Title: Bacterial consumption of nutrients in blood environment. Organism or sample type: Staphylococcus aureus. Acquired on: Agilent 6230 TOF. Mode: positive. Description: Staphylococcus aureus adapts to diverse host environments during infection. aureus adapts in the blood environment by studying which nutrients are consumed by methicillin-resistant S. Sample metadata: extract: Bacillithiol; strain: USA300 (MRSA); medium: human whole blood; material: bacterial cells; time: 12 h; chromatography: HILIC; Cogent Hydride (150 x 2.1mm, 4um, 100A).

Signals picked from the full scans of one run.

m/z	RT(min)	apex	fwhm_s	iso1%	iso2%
247.245	8.82	9.5e4	18	15	-
273.129	8.84	1.6e6	12	13	9
118.089	8.84	1.1e6	17	-	-
257.154	8.84	1.0e5	12	-	-
119.099	8.84	7.2e4	12	11	-
191.181	8.87	1.7e5	16	11	-
371.250	8.92	2.1e5	24	21	4
229.162	8.97	4.7e5	52	13	2
124.918	9.17	7.7e4	14	-	-
290.846	9.17	6.6e4	14	-	-
162.119	9.19	1.8e6	24	9	1
241.162	9.19	9.8e5	38	15	2
279.119	9.19	8.6e4	38	-	-
200.075	9.20	8.8e5	24	9	8
415.284	9.20	7.1e4	31	25	9
162.110	9.22	1.8e6	14	9	1
200.067	9.22	8.9e5	14	8	9
415.274	9.22	7.1e4	14	23	9
144.098	9.25	8.3e4	14	9	-
190.910	9.25	5.4e4	14	-	-
144.107	9.27	8.5e4	17	11	-
182.064	9.29	2.1e5	14	8	-
182.055	9.30	2.0e5	11	8	-
131.158	9.30	1.3e5	14	-	-
491.309	9.39	2.3e5	16	56	-
943.635	9.39	8.1e4	14	55	25
533.291	9.39	6.1e4	29	56	-
160.139	9.42	1.2e6	30	10	-
254.169	9.45	8.7e4	76	-	-
273.084	9.47	9.6e4	35	15	11
97.008	9.52	2.6e6	199	4	8
79.993	9.54	3.8e6	208	3	8
146.124	9.59	1.8e6	23	9	1
184.082	9.59	8.5e4	21	10	8
155.044	9.62	1.7e5	30	-	-
98.004	9.62	9.2e4	30	-	-
155.052	9.69	1.7e5	201	-	-
267.119	9.77	6.2e4	20	-	-
121.045	9.80	5.0e5	30	-	-
367.238	9.80	8.7e4	30	-	-
267.110	9.80	6.1e4	24	13	21
229.163	9.82	5.4e5	23	13	2
229.153	9.83	5.7e5	24	13	-
138.028	9.88	5.1e5	30	-	-
121.011	9.88	3.4e5	30	-	-
399.121	9.88	1.5e5	30	-	-
106.946	9.88	1.1e5	30	-	-
254.160	9.98	8.9e4	30	-	-
76.072	10.02	7.9e5	30	-	-
102.086	10.02	7.1e4	30	-	-
104.111	10.15	1.7e7	51	7	-
241.162	10.23	6.7e5	27	15	-
242.164	10.23	9.6e4	27	-	-
74.102	10.25	5.2e6	11	-	-
105.048	10.25	2.2e6	11	6	-
122.064	10.25	2.1e6	11	-	-
121.056	10.25	4.9e5	11	-	-
139.080	10.25	4.9e5	11	-	-
163.092	10.25	1.6e5	11	10	-
119.112	10.25	1.4e5	11	-	-
131.169	10.25	1.3e5	11	-	-
146.076	10.25	9.7e4	11	-	-
115.128	10.28	1.0e5	11	-	-
102.096	10.28	7.9e4	11	-	-
279.118	10.30	6.4e4	21	-	-
273.081	10.52	8.7e4	15	14	12
427.102	10.60	6.7e4	8	17	13
214.057	10.60	5.6e4	9	17	-
235.125	10.62	1.2e6	10	15	1
162.114	10.62	6.8e4	19	-	-
613.165	10.63	1.5e6	23	27	15
307.091	10.65	2.1e6	21	28	-
651.119	10.68	1.7e5	30	29	-
635.146	10.73	1.6e5	31	28	15
226.161	10.73	1.2e5	10	15	-
149.132	10.80	1.0e5	19	-	-
140.082	10.90	5.6e4	13	-	-
122.927	10.93	7.0e4	50	-	-
104.110	11.08	2.4e7	26	8	1
207.212	11.08	4.4e5	8	11	-
60.081	11.08	2.7e5	41	-	-
243.189	11.08	1.6e5	8	13	34
58.067	11.10	6.7e4	24	-	-
152.124	11.17	6.0e4	11	-	-
152.120	11.18	5.8e4	17	-	-
102.127	11.20	1.8e5	99	-	-
115.125	11.25	1.2e5	84	-	-
147.981	11.28	7.1e4	62	-	-
74.099	11.30	6.1e6	85	5	-
106.953	11.30	1.0e5	63	-	-
101.075	11.32	3.2e5	62	-	-
189.058	11.32	5.3e4	34	-	-
230.193	11.33	2.2e5	8	13	-
94.068	11.35	1.5e5	19	-	-
132.141	11.35	7.3e4	84	-	-
296.074	11.38	2.3e5	6	11	9
280.102	11.38	7.2e4	6	-	-
131.119	11.43	9.9e4	37	-	-
190.051	11.47	5.5e4	78	15	-
247.171	11.47	5.5e4	13	15	-
141.116	11.48	1.6e5	42	11	-
188.122	11.52	1.1e5	13	22	-
130.163	11.53	1.6e6	225	11	-
173.034	11.53	5.3e4	67	-	-
230.191	11.55	3.2e5	7	13	-
132.006	11.57	9.0e4	67	-	-
90.979	11.65	1.2e5	67	-	-
156.081	11.70	1.9e6	11	9	1
178.062	11.70	1.6e5	11	-	-
194.037	11.70	9.0e4	6	8	9
110.071	11.70	8.0e4	13	-	-
216.020	11.70	5.2e4	12	-	-
194.123	11.72	5.5e4	58	-	-
229.160	11.80	1.5e5	25	18	-
134.107	11.82	2.1e5	9	-	-
133.099	11.83	3.2e6	8	-	-
116.072	11.83	3.8e5	9	-	-
94.066	11.83	2.5e5	12	8	-
70.066	11.83	1.8e5	9	8	-
115.087	11.83	6.3e4	10	-	-
171.057	11.83	5.7e4	6	-	-
175.123	11.88	5.4e5	9	9	-
207.057	11.95	7.1e4	10	-	-
147.116	11.97	9.8e6	10	8	-
84.082	11.97	5.8e5	14	7	-
130.088	11.97	5.7e5	10	-	-
149.131	11.97	2.4e5	37	-	-
185.072	11.97	1.7e5	8	-	-
527.257	11.97	1.1e5	9	25	-
191.081	11.97	9.3e4	12	-	-
359.170	11.97	9.0e4	9	19	-
169.096	11.97	7.8e4	11	-	-
315.205	11.97	6.9e4	6	18	-
695.342	11.97	5.6e4	9	31	-
129.104	11.98	6.8e4	34	-	-
189.139	12.00	4.6e5	11	10	5
174.127	12.02	1.1e5	11	-	-
121.120	12.02	6.5e4	22	-	-
664.120	12.02	5.6e4	18	26	-
170.096	12.03	2.1e5	10	12	-
200.180	12.03	9.9e4	10	15	-
188.143	12.05	7.7e4	4	-	-
134.120	12.05	5.4e4	80	-	-
161.132	12.07	6.6e4	10	-	-
383.154	12.07	5.6e4	79	23	-
203.155	12.08	3.4e5	6	12	-
131.115	12.10	6.7e4	9	-	-
121.117	12.10	6.5e4	43	-	-
120.110	12.10	5.4e4	50	-	-
160.088	12.12	5.1e4	6	-	-
412.719	12.13	5.3e4	7	51	-
102.554	12.15	7.0e5	33	-	-
111.562	12.15	2.4e5	34	-	-
110.022	12.15	1.7e5	8	-	-
103.554	12.15	1.3e5	27	-	-
91.548	12.15	1.0e5	31	-	-
89.509	12.15	7.7e4	8	-	-
173.080	12.15	5.6e4	84	-	-
90.550	12.17	5.3e5	19	-	-
82.042	12.17	5.0e5	19	-	-
185.070	12.17	4.1e5	33	-	-
94.047	12.17	2.6e5	27	-	-
111.565	12.17	2.5e5	19	-	-
103.056	12.17	1.8e5	27	-	-
226.095	12.17	1.8e5	36	-	-
112.062	12.17	1.7e5	29	-	-
120.073	12.17	1.7e5	11	-	-
168.054	12.17	1.6e5	32	-	-
91.049	12.17	1.6e5	29	-	-
127.029	12.17	1.6e5	35	-	-
75.531	12.17	1.4e5	29	-	-
73.534	12.17	1.4e5	26	-	-
84.038	12.17	1.3e5	30	-	-
120.569	12.17	1.0e5	32	-	-
82.542	12.17	9.9e4	31	-	-
245.119	12.17	9.9e4	34	-	-
231.110	12.17	9.8e4	36	26	24
214.096	12.17	8.1e4	34	-	-
187.075	12.17	8.0e4	35	-	-
83.523	12.17	7.7e4	36	-	-
228.107	12.17	7.7e4	12	-	-
94.548	12.17	6.4e4	26	-	-
243.110	12.18	2.2e5	12	-	-
111.064	12.20	9.2e5	19	-	-
102.556	12.20	7.1e5	19	-	-
67.025	12.20	6.2e4	19	-	-
61.009	12.23	6.5e4	8	-	-
81.991	12.25	1.7e5	19	-	-
176.043	12.28	5.6e4	30	-	-
121.019	12.30	2.4e5	19	-	-
176.045	12.30	5.6e4	19	-	-
243.105	12.32	2.0e5	31	-	-
315.030	12.32	8.9e4	30	-	-
184.551	12.32	7.3e4	30	-	-
228.102	12.32	6.2e4	23	-	-
135.016	12.32	5.5e4	30	-	-
193.059	12.32	5.2e4	29	35	-
203.158	12.33	5.3e4	8	-	-
84.961	12.37	2.2e5	35	-	-
167.017	12.37	8.0e4	37	-	-
275.087	12.37	6.2e4	38	-	-
127.561	12.38	1.5e6	19	-	-
201.048	12.38	1.1e6	37	10	-
98.540	12.38	1.0e6	19	-	-
242.076	12.38	9.7e5	37	-	-
143.004	12.38	7.8e5	35	5	3
110.545	12.38	6.6e5	19	-	-
156.583	12.38	6.0e5	19	19	-
184.032	12.38	4.2e5	35	-	-
261.106	12.38	1.5e5	37	14	-
244.096	12.38	1.4e5	35	-	-
192.541	12.38	1.0e5	29	-	-
125.988	12.38	9.4e4	36	-	-
122.549	12.38	9.0e4	39	-	-
213.057	12.38	8.7e4	32	-	-
61.014	12.38	6.9e4	7	-	-
313.992	12.38	6.7e4	33	-	-
87.032	12.38	6.3e4	16	-	-
172.031	12.38	6.2e4	11	14	-
100.021	12.38	5.4e4	19	-	-
259.091	12.40	1.1e6	38	13	-
225.060	12.40	4.4e5	37	-	-
230.075	12.40	1.4e5	36	-	-
247.091	12.40	1.2e5	50	-	-
208.045	12.40	9.7e4	34	-	-
172.029	12.40	6.1e4	31	-	-
272.966	12.40	5.7e4	31	-	-
331.008	12.42	1.2e5	33	13	-
71.953	12.43	7.8e4	39	-	-
83.043	12.47	6.8e4	4	-	-
61.008	12.47	6.7e4	35	-	-
227.090	12.47	5.6e4	27	-	-
223.638	12.68	5.6e4	9	-	-
112.086	12.72	3.5e5	7	-	-
123.595	12.83	1.3e5	8	-	-
246.185	12.83	9.4e4	8	-	-
188.179	12.87	4.7e5	9	-	-
103.123	12.87	1.7e5	10	-	-
207.067	12.88	4.9e5	69	-	-
149.021	12.88	1.6e5	123	-	-
195.067	12.88	1.5e5	67	-	-
250.987	12.88	5.7e4	31	-	-
231.111	12.88	5.3e4	18	-	-
208.059	12.90	6.5e4	13	-	-
294.010	12.90	6.3e4	31	-	-
252.983	12.90	6.3e4	30	-	-
311.025	12.92	1.0e5	31	13	-
309.029	12.92	8.5e4	30	-	-
292.013	12.92	6.1e4	30	-	-
83.051	12.97	5.6e4	20	-	-
189.163	13.00	5.7e5	7	11	-
72.081	13.00	1.6e5	12	-	-
117.135	13.02	1.1e6	6	8	-
179.070	13.02	4.1e5	72	-	-
199.031	13.02	7.2e4	46	20	-
167.069	13.02	5.8e4	73	-	-
233.647	13.03	6.5e4	6	30	-
141.107	13.05	5.1e4	13	-	-
298.193	13.07	7.0e4	7	21	-
484.278	13.08	1.2e5	8	27	7
403.894	13.08	1.0e5	7	-	-
242.647	13.08	8.5e4	10	-	-
404.223	13.08	7.8e4	7	-	-
498.950	13.08	5.2e4	8	76	-
146.167	13.15	4.7e5	7	-	-
147.167	13.15	5.5e4	6	-	-
438.592	13.18	2.4e5	9	67	-
160.182	13.18	1.7e5	8	11	-
414.914	13.18	1.4e5	8	67	-
75.078	13.18	8.2e4	8	-	-
179.131	13.20	7.7e5	12	20	-
391.235	13.20	1.1e5	8	63	-
657.377	13.20	6.9e4	9	67	-
357.255	13.22	2.4e6	11	21	3
287.249	13.22	2.3e5	10	18	-
721.051	13.25	6.6e4	12	123	-
133.134	13.32	4.6e5	18	-	-
106.086	13.32	6.9e4	21	-	-
134.127	13.32	5.4e4	5	-	-
369.255	13.37	5.2e5	13	21	4
185.131	13.37	1.6e5	13	24	-
203.226	13.40	8.7e4	8	13	-
574.317	13.50	2.6e5	11	36	-
583.553	13.50	6.2e4	10	86	-
626.337	13.50	5.3e4	10	66	-
574.066	13.52	2.1e5	11	87	-
765.081	13.52	1.1e5	10	130	-
583.803	13.52	7.8e4	11	38	-
461.271	13.67	5.6e4	11	-	-
461.019	13.67	5.2e4	11	54	-
269.111	13.96	5.3e4	144	-	-
122.548	15.76	7.8e4	15	-	-
106.087	16.08	8.8e4	6	-	-
106.087	16.30	8.8e4	14	-	-
122.548	16.40	7.1e4	7	-	-
106.087	16.78	8.9e4	6	-	-
122.548	16.78	6.5e4	4	-	-
269.114	17.31	5.8e4	57	21	-
106.087	17.45	8.8e4	42	-	-
122.548	17.81	6.6e4	17	-	-
122.548	18.13	6.6e4	11	-	-
122.548	18.39	6.5e4	9	-	-
106.087	18.51	9.2e4	12	-	-
106.090	18.86	8.8e4	21	-	-
106.086	18.99	8.8e4	11	-	-
122.548	19.29	7.6e4	48	-	-
122.548	19.59	6.5e4	16	-	-
106.086	19.71	8.8e4	9	-	-
122.548	19.93	7.6e4	23	-	-
269.117	20.19	5.5e4	53	-	-
106.090	20.34	8.8e4	13	-	-
122.548	21.13	7.6e4	48	-	-
106.087	21.14	9.0e4	24	-	-
269.117	21.54	5.7e4	19	-	-
106.087	21.83	9.3e4	69	-	-
269.118	22.41	5.3e4	30	-	-
122.548	22.62	8.0e4	114	-	-
269.119	23.12	5.4e4	27	-	-
106.088	23.46	9.1e4	20	-	-
269.119	23.56	5.1e4	11	-	-
